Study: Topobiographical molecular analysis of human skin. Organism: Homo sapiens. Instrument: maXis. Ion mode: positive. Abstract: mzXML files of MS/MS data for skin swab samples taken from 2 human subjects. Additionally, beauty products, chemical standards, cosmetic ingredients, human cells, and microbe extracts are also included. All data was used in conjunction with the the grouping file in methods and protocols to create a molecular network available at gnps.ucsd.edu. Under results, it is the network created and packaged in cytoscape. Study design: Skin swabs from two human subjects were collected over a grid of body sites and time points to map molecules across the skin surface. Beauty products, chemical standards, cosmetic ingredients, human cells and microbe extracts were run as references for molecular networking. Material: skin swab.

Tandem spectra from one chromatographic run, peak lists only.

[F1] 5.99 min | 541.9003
#	mass/charge	INTENSITY
1	105.0733	1168
2	133.0831	2879
3	177.1133	1752
4	209.1196	1518
5	233.1897	1557
6	261.1049	2102
7	277.2124	1362
8	321.2475	1207
9	451.2243	1362
10	474.7912	1362
11	519.0052	1713
12	530.8436	3075
13	531.3605	3697
14	532.3605	1284
15	533.3328	1673
16	539.3655	10000
17	539.8675	6810
18	540.3764	4435

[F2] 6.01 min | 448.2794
#	mass/charge	INTENSITY
1	105.0334	5850
2	105.0670	723
3	106.0420	723
4	121.0648	723
5	149.0591	6006
6	150.0619	1447
7	163.0748	10000
8	164.0796	1289
9	173.0812	944
10	177.1117	786
11	188.1150	692
12	198.1130	944
13	232.1343	692
14	253.1421	692
15	295.0664	1541
16	299.2029	1100
17	397.2491	912
18	429.3684	912

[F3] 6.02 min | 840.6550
#	mass/charge	INTENSITY
1	95.0471	2749
2	149.0953	4749
3	166.0705	2749
4	167.0892	3000
5	177.1115	2874
6	221.1296	2874
7	233.1899	5126
8	293.9916	2874
9	355.1527	2874
10	419.2190	3874
11	441.2627	3126
12	523.2770	2874
13	557.1934	3500
14	642.8171	3749
15	701.2186	2874
16	823.5396	10000
17	824.5491	7374
18	837.5522	4626

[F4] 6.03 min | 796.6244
#	mass/charge	INTENSITY
1	121.0627	4596
2	135.0793	4460
3	138.0975	3379
4	147.0808	5677
5	157.0846	3512
6	221.1355	3783
7	233.1887	8919
8	234.1949	6484
9	245.0622	3242
10	305.1994	3919
11	333.2191	3783
12	334.1015	3242
13	444.1012	3649
14	609.2372	3649
15	747.4277	4326
16	779.5186	10000
17	780.5149	9056
18	781.5118	4189

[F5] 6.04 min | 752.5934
#	mass/charge	INTENSITY
1	114.0980	6392
2	119.0868	9722
3	147.0777	10000
4	182.1075	7778
5	206.1004	6943
6	221.1387	6665
7	279.1550	7222
8	321.1188	6943
9	333.1504	6665
10	395.7135	6665
11	413.2087	6943
12	417.1960	6665
13	424.7180	8057
14	469.8505	8892
15	484.7442	8057
16	514.2454	7222
17	578.8142	6943
18	735.4880	9443

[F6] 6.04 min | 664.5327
#	mass/charge	INTENSITY
1	105.0357	3845
2	163.1195	2136
3	200.1022	2307
4	221.0530	2734
5	221.1328	3505
6	233.1892	4190
7	277.2220	2821
8	278.2166	2222
9	293.0552	2222
10	319.2173	2821
11	322.1172	2393
12	339.1943	2307
13	362.1341	2479
14	365.1349	10000
15	366.1336	2479
16	427.1183	2222
17	536.3167	2393
18	647.4346	9490

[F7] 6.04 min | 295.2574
#	mass/charge	INTENSITY
1	105.0347	1073
2	119.0861	1877
3	133.0972	920
4	135.1162	3142
5	141.0879	1111
6	147.1190	958
7	149.1322	1686
8	160.9904	1073
9	161.1335	3257
10	163.1195	920
11	175.1197	1149
12	179.1429	6167
13	195.1385	958
14	238.1587	958
15	255.0660	1417
16	259.1999	1532
17	277.2156	10000
18	278.2188	3716

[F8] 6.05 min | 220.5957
#	mass/charge	INTENSITY
1	105.0335	5820
2	106.0355	1324
3	117.0020	836
4	147.9833	732
5	160.9895	2751
6	163.0735	1464
7	163.1068	767
8	163.1500	801
9	179.0034	1986
10	180.0048	801
11	191.0635	871
12	195.9698	801
13	197.0103	2612
14	200.0593	2195
15	209.0650	10000
16	209.1830	801
17	210.0724	1115
18	218.0656	1742

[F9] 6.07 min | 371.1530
#	mass/charge	INTENSITY
1	91.0545	597
2	105.0341	10000
3	106.0371	1298
4	135.0402	571
5	150.9836	545
6	163.0081	428
7	163.0760	8638
8	164.0785	2710
9	178.9993	649
10	191.0086	558
11	209.0229	506
12	229.0009	493
13	239.0113	493
14	253.0182	895
15	295.0422	649
16	309.0973	1077
17	357.0443	895
18	369.1222	895

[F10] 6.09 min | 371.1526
#	mass/charge	INTENSITY
1	105.0335	9790
2	106.0358	856
3	163.0753	10000
4	164.0773	990
5	164.9932	489
6	165.0780	513
7	191.0130	440
8	192.9948	452
9	218.9931	440
10	295.0270	623
11	296.0494	416
12	297.0471	538
13	309.0986	1260
14	310.0963	685
15	357.0404	795
16	359.0347	440
17	369.1166	599
18	369.2536	501

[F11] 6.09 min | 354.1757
#	mass/charge	INTENSITY
1	99.0800	1128
2	105.0331	10000
3	106.0387	1128
4	151.1117	1333
5	163.0759	5589
6	164.0770	1128
7	191.1376	975
8	235.1399	1231
9	267.0537	1077
10	279.1040	1077
11	281.1040	1487
12	293.1202	3281
13	294.1209	2206
14	303.0695	1128
15	319.2332	1077
16	329.0623	1180
17	337.2745	1128
18	339.2125	1026

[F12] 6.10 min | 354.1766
#	mass/charge	INTENSITY
1	105.0343	10000
2	106.0375	1982
3	107.0358	1892
4	121.1000	2072
5	145.0569	1802
6	163.0753	4776
7	164.0757	4686
8	203.0548	1802
9	239.0739	1982
10	244.0550	2703
11	253.0948	2253
12	256.2072	1892
13	279.1107	1892
14	293.1165	2343
15	297.1639	1802
16	333.1940	2072
17	334.1418	2072
18	334.2436	2072

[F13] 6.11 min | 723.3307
#	mass/charge	INTENSITY
1	379.1502	880
2	381.1101	10000
3	382.1128	2410
4	383.1059	1160
5	384.1092	304

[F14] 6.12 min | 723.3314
#	mass/charge	INTENSITY
1	381.1103	10000
2	382.1127	1847
3	383.1096	1012

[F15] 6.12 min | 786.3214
#	mass/charge	INTENSITY
1	105.0334	3120
2	129.0976	806
3	160.9899	1443
4	163.0781	1309
5	164.0767	939
6	260.0210	806
7	301.0411	973
8	322.0815	939
9	354.1786	806
10	443.0757	1006
11	444.0963	10000
12	445.0992	4229
13	446.1174	1174
14	462.1096	8960
15	463.1140	2886
16	464.1150	973
17	533.7001	839
18	603.7637	906

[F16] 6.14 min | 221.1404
#	mass/charge	INTENSITY
1	105.0334	10000
2	106.0360	1577
3	116.0515	662
4	117.0001	1041
5	160.9889	2302
6	163.0740	9653
7	179.0016	2744
8	182.9912	631
9	196.0003	789
10	197.0133	1735
11	198.0151	694
12	200.0627	726
13	201.0002	694
14	209.0276	694
15	209.0617	1041
16	215.0221	3628
17	218.0744	915
18	219.0267	694

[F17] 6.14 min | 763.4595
#	mass/charge	INTENSITY
1	146.9818	953
2	221.0174	468
3	237.8242	452
4	321.1414	840
5	365.1363	1034
6	366.1375	646
7	377.1160	1405
8	396.9402	420
9	417.0705	598
10	418.0735	614
11	421.2315	10000
12	422.2371	2358
13	423.2390	565
14	427.1076	582
15	435.0880	986
16	436.0890	743
17	437.0861	986
18	761.2100	501

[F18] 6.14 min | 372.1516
#	mass/charge	INTENSITY
1	105.0331	8789
2	106.0352	901
3	117.0754	703
4	119.0824	549
5	163.0740	10000
6	164.0752	1978
7	183.9823	505
8	210.9954	593
9	255.2564	615
10	260.0658	549
11	293.0280	1208
12	309.0913	945
13	311.0836	527
14	313.0512	747
15	317.0128	527
16	343.1712	527
17	354.3361	1538
18	370.1140	6460

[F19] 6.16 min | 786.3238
#	mass/charge	INTENSITY
1	105.0333	1567
2	139.0455	1102
3	160.9873	1823
4	163.0743	1610
5	215.0164	1313
6	229.0730	1102
7	282.1682	975
8	304.1966	932
9	322.0573	1271
10	333.1721	932
11	340.0713	2288
12	444.0964	6611
13	445.1036	1907
14	462.1048	10000
15	463.1087	3728
16	464.1092	1440
17	485.1074	1017
18	576.7303	1060

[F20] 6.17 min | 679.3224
#	mass/charge	INTENSITY
1	337.1058	4966
2	338.1093	1158
3	365.1364	10000
4	366.1396	2947
5	367.1410	323

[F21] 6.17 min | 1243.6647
#	mass/charge	INTENSITY
1	141.0691	3615
2	245.1352	4339
3	247.1396	5785
4	313.1933	4458
5	365.1352	3373
6	569.2065	3373
7	621.3403	3373
8	763.3636	4700
9	823.3881	5906
10	943.4235	5303
11	1003.4457	5785
12	1004.4763	5182
13	1063.4677	10000
14	1064.4757	6024
15	1123.4901	10000
16	1124.4919	8073
17	1183.5134	6145
18	1184.5167	4339

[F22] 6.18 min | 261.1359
#	mass/charge	INTENSITY
1	106.0395	5640
2	161.1288	3333
3	174.1396	5898
4	175.1486	6667
5	187.1483	6413
6	203.1794	9485
7	217.1976	5129
8	225.1421	5640
9	243.2109	4871
10	245.2320	10000

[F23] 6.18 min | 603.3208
#	mass/charge	INTENSITY
1	123.9963	619
2	206.0775	690
3	227.2022	976
4	261.1091	1310
5	262.1058	595
6	264.1085	595
7	285.1316	595
8	337.1030	595
9	365.1349	10000
10	366.1402	2476
11	375.1875	643
12	411.2317	595
13	445.0741	595
14	445.2377	547
15	450.7757	643
16	478.2047	547
17	484.2933	571
18	583.0166	547

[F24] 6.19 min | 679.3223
#	mass/charge	INTENSITY
1	337.1047	5229
2	337.2040	406
3	338.1076	1040
4	365.1357	10000
5	366.1381	2651
6	367.1424	450

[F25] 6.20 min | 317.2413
#	mass/charge	INTENSITY
1	77.0549	799
2	97.1031	562
3	105.0337	3076
4	106.0363	858
5	124.0805	592
6	129.0208	592
7	149.0598	10000
8	150.0623	3640
9	151.0634	444
10	156.1069	592
11	229.0941	592
12	245.2232	1332
13	289.1237	562
14	297.1947	710
15	302.0471	651
16	313.0471	621
17	315.1789	828

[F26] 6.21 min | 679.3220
#	mass/charge	INTENSITY
1	337.1046	4268
2	338.1068	853
3	365.1361	10000
4	366.1385	2125
5	367.1420	497

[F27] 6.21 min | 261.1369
#	mass/charge	INTENSITY
1	133.1000	5881
2	147.1176	9113
3	161.1272	5588
4	163.1445	5293
5	175.1540	4116
6	182.1343	7646
7	187.1456	6765
8	207.1348	6174
9	209.1529	5293
10	245.2218	10000

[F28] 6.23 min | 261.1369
#	mass/charge	INTENSITY
1	133.1017	6997
2	137.0971	10000
3	149.1027	6997
4	149.1342	6334
5	165.0218	8000
6	181.0546	6668
7	220.8962	6668
8	239.2429	8000
9	241.2212	6334
10	245.2247	5666
11	246.1154	6334
12	259.0931	5666

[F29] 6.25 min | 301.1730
#	mass/charge	INTENSITY
1	105.0325	6755
2	127.8941	6217
3	135.1093	5133
4	143.1094	10000
5	147.1173	5944
6	163.0671	5675
7	185.1301	7294
8	239.1346	4053
9	243.0650	5675
10	245.0786	9189
11	257.1391	4325
12	258.2573	5133
13	259.1175	5675
14	263.0871	6483
15	265.1497	5406
16	275.1537	4864
17	297.0645	4864

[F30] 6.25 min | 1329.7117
#	mass/charge	INTENSITY
1	129.0704	2911
2	167.0884	3134
3	313.1897	2313
4	337.1064	2240
5	849.4008	2538
6	969.4880	2388
7	1029.4636	6198
8	1089.5017	2463
9	1090.4985	2089
10	1149.3707	2463
11	1149.5117	6939
12	1150.5101	3211
13	1209.5283	6792
14	1210.5465	2986
15	1269.5507	10000
16	1270.5475	4776
17	1271.5544	2986
18	1325.6210	3805

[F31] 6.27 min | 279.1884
#	mass/charge	INTENSITY
1	93.0285	354
2	121.0295	1312
3	122.0380	428
4	147.1185	369
5	149.0238	10000
6	150.0254	1151
7	161.1295	354
8	165.1251	384
9	167.0346	605
10	201.1721	398
11	214.9324	354
12	239.1054	369
13	245.2321	561
14	246.2275	354
15	247.1706	384
16	259.1686	369
17	275.1483	384
18	276.1587	354

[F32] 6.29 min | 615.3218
#	mass/charge	INTENSITY
1	227.1996	2542
2	228.2017	809
3	301.1397	361
4	337.1048	10000
5	338.1086	2281
6	339.1034	339
7	597.4213	1105

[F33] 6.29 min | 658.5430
#	mass/charge	INTENSITY
1	109.0641	906
2	141.0712	941
3	160.9933	941
4	188.0795	975
5	217.0513	941
6	217.1387	906
7	227.2009	6758
8	235.0618	1185
9	253.0720	1115
10	297.0744	975
11	359.1908	941
12	380.1082	906
13	381.1089	1359
14	383.2028	10000
15	384.2082	1881
16	398.1122	1255
17	642.4418	1847
18	656.4961	1917

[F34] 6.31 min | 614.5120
#	mass/charge	INTENSITY
1	147.0835	348
2	171.1172	389
3	215.0258	389
4	227.2010	2267
5	228.2073	612
6	235.0757	362
7	283.1574	403
8	294.2234	376
9	337.1043	10000
10	338.1069	3240
11	339.1141	612
12	407.3044	348
13	577.3914	515
14	595.3990	695
15	596.3996	403
16	597.4188	848
17	598.4274	988
18	612.3954	487

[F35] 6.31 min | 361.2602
#	mass/charge	INTENSITY
1	105.0332	2566
2	106.0367	684
3	129.0194	706
4	159.1133	439
5	163.0755	10000
6	164.0766	1498
7	185.0795	663
8	301.1423	406

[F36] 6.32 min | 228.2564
#	mass/charge	INTENSITY
1	76.0425	3386
2	99.0424	3386
3	105.0360	10000
4	116.1085	4516
5	149.0592	7098
6	149.1006	3709
7	152.0032	4516
8	153.1205	4353
9	161.9433	4033
10	163.9424	5967
11	169.1593	4193
12	181.0465	4516
13	192.1091	4193
14	195.1162	4193
15	211.2092	3709
16	212.0104	3869
17	217.2708	5160
18	222.2813	4516

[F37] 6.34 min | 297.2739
#	mass/charge	INTENSITY
1	95.0854	1737
2	109.1014	1197
3	119.0868	1004
4	123.1163	3533
5	127.1109	2471
6	137.1323	1641
7	153.1284	1100
8	155.1422	830
9	163.1480	830
10	169.1216	10000
11	170.1264	1235
12	195.1351	927
13	209.1556	1120
14	251.2352	2028
15	257.2490	1062
16	277.2132	965
17	279.2305	5137
18	280.2369	869

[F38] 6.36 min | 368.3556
#	mass/charge	INTENSITY
1	105.0321	336
2	106.0860	3218
3	107.0870	504
4	133.0328	406
5	163.0771	322
6	184.0954	336
7	196.1727	364
8	220.0812	364
9	227.1195	350
10	263.0978	392
11	283.1338	406
12	296.1394	336
13	307.2608	518
14	331.2221	364
15	334.2431	336
16	350.3036	434
17	365.1374	783
18	366.1392	10000

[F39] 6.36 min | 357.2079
#	mass/charge	INTENSITY
1	105.0346	2207
2	119.0474	1035
3	120.0495	518
4	121.0320	599
5	163.0761	10000
6	177.0911	2180
7	177.1167	654
8	178.0919	572
9	235.0116	627
10	241.1426	572
11	281.1635	681
12	321.2466	709
13	321.2929	735
14	332.3049	518
15	337.2705	599
16	355.2340	681
17	355.2815	409

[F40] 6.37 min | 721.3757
#	mass/charge	INTENSITY
1	105.0325	856
2	105.0733	788
3	118.0777	788
4	121.0604	788
5	155.1394	856
6	159.0818	822
7	177.1096	856
8	227.1139	959
9	249.1687	788
10	365.1346	8696
11	366.1422	1884
12	379.1508	10000
13	380.1581	2979
14	381.1551	891
15	448.2754	856
16	458.9119	856
17	493.1358	993
18	706.4732	1233

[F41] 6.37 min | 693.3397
#	mass/charge	INTENSITY
1	101.0968	525
2	170.1069	549
3	211.0675	597
4	227.0700	549
5	271.1497	573
6	337.1036	3054
7	338.1051	1552
8	353.0742	573
9	367.2463	645
10	370.2165	597
11	379.1526	10000
12	380.1564	1599
13	417.0614	620
14	425.2829	597
15	673.2623	620
16	674.5887	549
17	684.9404	597
18	690.5048	787

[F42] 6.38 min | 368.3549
#	mass/charge	INTENSITY
1	106.0863	10000
2	107.0911	992
3	109.0973	475
4	149.1244	579
5	196.1059	517
6	207.0659	475
7	223.1742	517
8	227.1257	806
9	243.0494	558
10	288.1708	558
11	293.1875	496
12	307.2615	2231
13	346.6936	517
14	350.3132	620
15	362.2305	496
16	365.1331	1426
17	366.1385	8345
18	366.2716	496

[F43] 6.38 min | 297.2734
#	mass/charge	INTENSITY
1	95.0839	832
2	109.0657	609
3	135.1139	933
4	137.1322	730
5	141.1269	1664
6	169.1598	3428
7	170.1600	710
8	183.1381	10000
9	184.1418	2373
10	185.1165	568
11	195.1382	527
12	233.2354	609
13	251.2364	5679
14	252.2380	1379
15	261.2227	670
16	279.2294	2048
17	280.2337	791
18	281.2418	710

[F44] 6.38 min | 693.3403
#	mass/charge	INTENSITY
1	190.0423	685
2	287.1862	744
3	337.1018	5000
4	338.1018	2411
5	349.1969	804
6	375.2422	1071
7	378.8932	685
8	379.0789	744
9	379.1539	10000
10	380.1534	2113
11	381.1104	685
12	381.1557	1399
13	415.7024	774
14	467.3279	685
15	532.3820	685
16	569.5901	714
17	690.4670	863
18	691.4427	952

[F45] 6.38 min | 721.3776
#	mass/charge	INTENSITY
1	122.0622	895
2	146.1098	933
3	163.0126	821
4	221.1332	1082
5	280.9169	858
6	365.1349	8618
7	366.1386	3135
8	379.1514	10000
9	379.2482	1194
10	380.1547	2947
11	381.1533	821
12	449.3032	821
13	542.2581	821
14	582.2864	895
15	609.7032	933
16	642.7211	821
17	705.4769	1194
18	706.4858	1119

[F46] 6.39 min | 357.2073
#	mass/charge	INTENSITY
1	91.0524	547
2	105.0336	2886
3	109.1015	522
4	119.0489	1094
5	123.0416	497
6	149.0661	497
7	153.1327	522
8	163.0748	10000
9	165.0957	647
10	177.0909	2910
11	223.1594	572
12	225.0284	572
13	319.2222	945
14	331.0413	522
15	338.3423	970
16	340.0732	647
17	340.3409	547
18	355.2774	995

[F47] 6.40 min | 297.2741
#	mass/charge	INTENSITY
1	107.0847	950
2	121.0981	1403
3	123.1162	950
4	135.1167	1583
5	139.1103	1086
6	153.1273	2307
7	154.1298	860
8	161.0971	860
9	169.1606	2578
10	170.1609	995
11	181.1597	860
12	183.1381	10000
13	233.2257	1289
14	243.2113	1222
15	251.2350	6763
16	252.2393	1086
17	261.2227	2172
18	279.2337	2671

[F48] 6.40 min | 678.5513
#	mass/charge	INTENSITY
1	157.1045	303
2	247.2034	369
3	337.1053	5474
4	338.1082	1270
5	339.2269	322
6	365.1365	10000
7	366.1391	2888
8	367.1469	606
9	380.1479	360
10	661.4487	587
11	662.4468	464

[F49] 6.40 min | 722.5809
#	mass/charge	INTENSITY
1	184.0685	870
2	247.2036	1137
3	248.2157	870
4	291.2330	1640
5	365.1344	5519
6	366.1409	1339
7	379.1508	10000
8	380.1538	1539
9	381.1122	1238
10	381.1631	1003
11	383.1156	870
12	428.8948	903
13	489.3640	937
14	544.2092	970
15	705.4802	2375
16	706.4847	870
17	707.4858	970
18	721.0364	937

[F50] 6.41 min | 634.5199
#	mass/charge	INTENSITY
1	133.0855	2645
2	177.1123	1677
3	235.1245	2258
4	291.2346	2903
5	292.2352	1999
6	305.2098	1677
7	337.1050	10000
8	338.1103	5355
9	341.2019	2258
10	347.0455	1677
11	365.1378	1807
12	380.2917	1742
13	418.3172	1677
14	617.4277	6516
15	618.4258	2774
16	619.4383	4323
17	631.4268	2645
18	632.4317	2064

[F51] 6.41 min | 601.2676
#	mass/charge	INTENSITY
1	105.0328	1518
2	117.0905	886
3	149.0615	1297
4	233.1776	854
5	261.1104	3101
6	291.1217	886
7	308.1765	1044
8	315.2837	1108
9	319.2198	886
10	320.7454	949
11	337.0945	1234
12	365.1378	10000
13	367.1375	918
14	389.0459	981
15	583.4631	918
16	593.9217	981
17	594.4316	1804
18	599.3932	1866

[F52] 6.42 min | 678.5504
#	mass/charge	INTENSITY
1	105.0333	609
2	133.0890	406
3	149.0979	305
4	221.1367	853
5	291.2223	366
6	309.1897	325
7	335.1881	305
8	335.2839	335
9	337.1052	4924
10	338.1085	751
11	365.1361	10000
12	366.1416	1675
13	367.1453	518
14	379.1483	386
15	661.4495	1969
16	662.4595	853

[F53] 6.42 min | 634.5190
#	mass/charge	INTENSITY
1	116.0644	1609
2	117.0776	1666
3	121.0627	2643
4	133.0845	4309
5	133.1017	1551
6	135.1186	1666
7	253.1473	2298
8	261.1055	1551
9	335.2948	1839
10	337.1060	7816
11	338.1035	2528
12	339.1071	1609
13	423.3204	1781
14	491.2983	2758
15	501.9125	1724
16	617.4250	10000
17	618.4250	2528
18	619.4299	2298

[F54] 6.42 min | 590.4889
#	mass/charge	INTENSITY
1	122.0711	1284
2	137.0599	1391
3	174.1003	1604
4	175.0881	1337
5	244.1544	1284
6	247.2067	3264
7	286.8194	1391
8	291.1896	1872
9	291.2296	3048
10	353.2138	1498
11	362.2877	1337
12	380.1602	1979
13	448.2675	1979
14	573.3971	10000
15	574.4055	4976
16	576.4249	1337
17	582.9109	1391
18	586.8633	1765

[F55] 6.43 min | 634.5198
#	mass/charge	INTENSITY
1	119.0889	915
2	122.0701	949
3	133.0853	3321
4	149.0947	1255
5	177.1129	2576
6	247.2047	2474
7	289.2352	949
8	291.2335	1255
9	297.1774	949
10	335.2495	1491
11	337.1043	2136
12	365.1355	1152
13	396.0060	1118
14	491.2925	1255
15	605.8757	1017
16	617.4252	10000
17	618.4306	4238
18	619.4264	1491

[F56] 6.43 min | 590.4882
#	mass/charge	INTENSITY
1	121.0623	1552
2	155.1074	1078
3	215.0959	991
4	235.1398	1034
5	247.2026	1552
6	265.1668	1164
7	291.2284	3664
8	337.1071	1250
9	405.2421	1034
10	425.2300	1034
11	442.2096	1034
12	447.2589	2974
13	448.2640	1379
14	466.2157	1034
15	499.0302	1293
16	573.4000	10000
17	574.4055	4181
18	575.4026	1121

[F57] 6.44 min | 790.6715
#	mass/charge	INTENSITY
1	133.0873	2777
2	145.0999	2445
3	172.1148	2557
4	180.0874	2888
5	219.1209	4555
6	244.9253	2557
7	315.2877	2445
8	353.3744	2445
9	481.2126	2777
10	514.1323	3110
11	540.2372	2445
12	552.2581	2668
13	582.3013	2445
14	614.7855	2557
15	694.0352	2668
16	773.5654	5776
17	787.4662	3333
18	788.5789	10000

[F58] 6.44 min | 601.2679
#	mass/charge	INTENSITY
1	155.1024	1061
2	166.0859	947
3	179.1282	947
4	185.0950	909
5	210.1213	1061
6	220.1021	947
7	225.1420	1023
8	261.1104	2842
9	274.1900	947
10	315.2897	1401
11	348.1057	1174
12	365.1339	10000
13	366.1382	1666
14	505.5669	1023
15	510.8827	985
16	583.4161	1326
17	593.9274	1212
18	598.4018	1818

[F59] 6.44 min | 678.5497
#	mass/charge	INTENSITY
1	337.1053	4766
2	338.1073	1040
3	365.1357	10000
4	366.1411	1671
5	367.1406	302
6	661.4466	320
7	662.4448	427

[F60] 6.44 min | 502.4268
#	mass/charge	INTENSITY
1	105.0753	992
2	163.0777	952
3	205.0540	1151
4	221.1423	1270
5	253.1453	1508
6	265.1628	1469
7	266.1641	1111
8	291.2314	1071
9	335.2585	1310
10	343.1197	1270
11	351.1653	952
12	359.2048	6509
13	360.2050	1389
14	379.2984	1349
15	482.4048	992
16	483.3485	992
17	485.3507	10000
18	486.3528	3057

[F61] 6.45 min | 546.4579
#	mass/charge	INTENSITY
1	121.0649	958
2	133.0872	914
3	177.1149	914
4	221.1361	798
5	233.0826	595
6	235.1323	537
7	291.2291	1002
8	292.2331	1190
9	335.2566	1262
10	337.1033	1321
11	379.2866	668
12	403.2320	2947
13	404.2341	537
14	441.3221	624
15	485.3405	566
16	529.3733	10000
17	530.3754	2729
18	531.3727	784

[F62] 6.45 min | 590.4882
#	mass/charge	INTENSITY
1	133.0859	2545
2	147.1186	1775
3	155.0974	1657
4	177.1128	3374
5	209.1195	2190
6	221.1397	3017
7	236.1347	1834
8	255.1674	2012
9	284.1888	1657
10	284.3095	1716
11	291.2309	3254
12	292.2343	2486
13	295.6917	1775
14	447.2589	3668
15	564.8505	1894
16	573.3950	10000
17	574.4048	3254
18	575.4023	3196

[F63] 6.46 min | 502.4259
#	mass/charge	INTENSITY
1	121.0649	2466
2	133.0850	1689
3	135.1139	845
4	155.1076	845
5	165.0943	946
6	177.1125	1284
7	209.1145	1418
8	275.1488	912
9	291.2322	1385
10	315.1946	912
11	359.2021	6758
12	360.2137	1351
13	406.7362	946
14	436.2511	1014
15	472.8204	878
16	485.3490	10000
17	486.3494	2466
18	487.3438	878

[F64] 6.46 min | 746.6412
#	mass/charge	INTENSITY
1	159.1195	2017
2	175.0985	1855
3	179.0005	2017
4	198.9029	2177
5	228.2371	2177
6	271.2645	2420
7	307.8170	1935
8	317.6932	2097
9	365.1274	3306
10	512.3531	2420
11	544.1768	1935
12	547.3301	1935
13	561.5996	1935
14	723.9490	2097
15	727.5269	2580
16	729.5382	4194
17	730.5361	2984
18	744.5493	10000

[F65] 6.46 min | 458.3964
#	mass/charge	INTENSITY
1	105.0672	939
2	149.0602	1036
3	165.0881	777
4	177.1174	939
5	209.1160	2556
6	219.1238	777
7	258.0146	777
8	302.0987	809
9	308.2252	842
10	315.1804	10000
11	316.1909	1294
12	363.3097	1262
13	370.7372	809
14	422.2668	777
15	428.2733	777
16	428.7713	939
17	441.3197	7930
18	442.3247	4143

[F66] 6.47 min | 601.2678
#	mass/charge	INTENSITY
1	105.0332	2391
2	133.0857	5157
3	149.0565	1951
4	177.1101	3773
5	188.1068	3020
6	221.1387	2516
7	233.0761	4657
8	243.1518	4088
9	261.1077	4152
10	315.2997	2641
11	365.1351	10000
12	366.1420	3271
13	503.3126	2391
14	505.2910	2201
15	593.9156	6795
16	594.4155	5347
17	594.9139	2264
18	598.4086	2956

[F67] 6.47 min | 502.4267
#	mass/charge	INTENSITY
1	121.0642	1246
2	133.0866	2274
3	147.0800	1277
4	165.0909	1215
5	166.0884	748
6	177.1088	966
7	212.1000	903
8	221.1297	841
9	241.2304	810
10	271.1562	841
11	273.2130	1059
12	291.2302	2118
13	359.2071	10000
14	360.2108	1401
15	366.1310	1121
16	485.3460	8506
17	486.3516	3926
18	497.8626	779

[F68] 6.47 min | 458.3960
#	mass/charge	INTENSITY
1	121.0620	491
2	133.0857	835
3	134.1082	458
4	165.0899	687
5	177.1153	786
6	203.0263	425
7	209.1157	622
8	247.2094	753
9	275.2642	409
10	291.2281	753
11	315.1806	10000
12	316.1812	1194
13	317.1909	704
14	415.2528	425
15	423.3215	540
16	441.3185	5825
17	442.3278	1915
18	443.3322	622

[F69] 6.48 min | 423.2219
#	mass/charge	INTENSITY
1	102.0687	2840
2	123.0814	2612
3	131.0863	3522
4	143.0666	2840
5	155.1024	2386
6	163.0254	2386
7	177.1195	2954
8	205.1537	2500
9	218.1566	2612
10	221.1441	2954
11	259.2110	2612
12	301.1488	2500
13	318.1292	3180
14	408.3537	4088
15	413.2336	2500
16	420.2805	10000
17	421.2836	5338
18	421.3522	2840

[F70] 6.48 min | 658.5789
#	mass/charge	INTENSITY
1	133.0857	2662
2	176.1075	1752
3	177.1137	2596
4	197.0147	2077
5	219.1226	1687
6	265.1645	2530
7	365.1339	2662
8	431.8852	1687
9	453.3275	1948
10	459.2872	2402
11	569.8561	1687
12	571.3236	1818
13	629.4188	1948
14	640.4803	2012
15	641.4843	6102
16	642.4978	1818
17	643.4875	2856
18	656.4988	10000

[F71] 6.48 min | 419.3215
#	mass/charge	INTENSITY
1	105.0333	3661
2	118.0799	769
3	119.0824	615
4	133.0911	708
5	163.0747	10000
6	164.0796	1693
7	171.1354	646
8	188.1014	646
9	199.0936	646
10	227.2350	615
11	269.2413	708
12	273.1506	677
13	283.1541	769
14	334.1561	615
15	338.1183	646
16	339.2657	677
17	380.3848	738
18	401.6638	646

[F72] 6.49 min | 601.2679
#	mass/charge	INTENSITY
1	105.0334	2753
2	106.0346	3334
3	149.0578	4076
4	164.0796	2169
5	177.1116	3812
6	233.0777	6245
7	261.1089	3123
8	309.0915	2383
9	365.1372	10000
10	366.1320	3070
11	367.7573	2383
12	381.0892	3598
13	505.2847	2700
14	593.9114	5662
15	594.4127	3017
16	594.9176	2647
17	596.3868	3970
18	598.4446	2330

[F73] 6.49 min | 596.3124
#	mass/charge	INTENSITY
1	105.0328	4819
2	106.0363	824
3	133.0878	545
4	149.0601	6548
5	150.0636	615
6	163.0752	10000
7	164.0782	1243
8	177.1129	545
9	193.0842	2571
10	194.0905	810
11	200.1274	405
12	221.1174	2808
13	222.1219	838
14	341.1016	3743
15	342.1092	419
16	369.1364	698
17	399.1439	866
18	400.1366	824

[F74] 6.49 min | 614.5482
#	mass/charge	INTENSITY
1	133.0857	2169
2	177.1113	4405
3	208.1317	2029
4	221.1351	4476
5	223.0259	1889
6	261.8161	1958
7	265.1637	2659
8	271.2633	2868
9	279.7021	2029
10	337.1020	2029
11	371.2262	2518
12	415.2506	2659
13	582.3492	2447
14	595.4460	4057
15	596.4400	2727
16	597.4537	10000
17	598.4635	5454
18	612.4678	4405
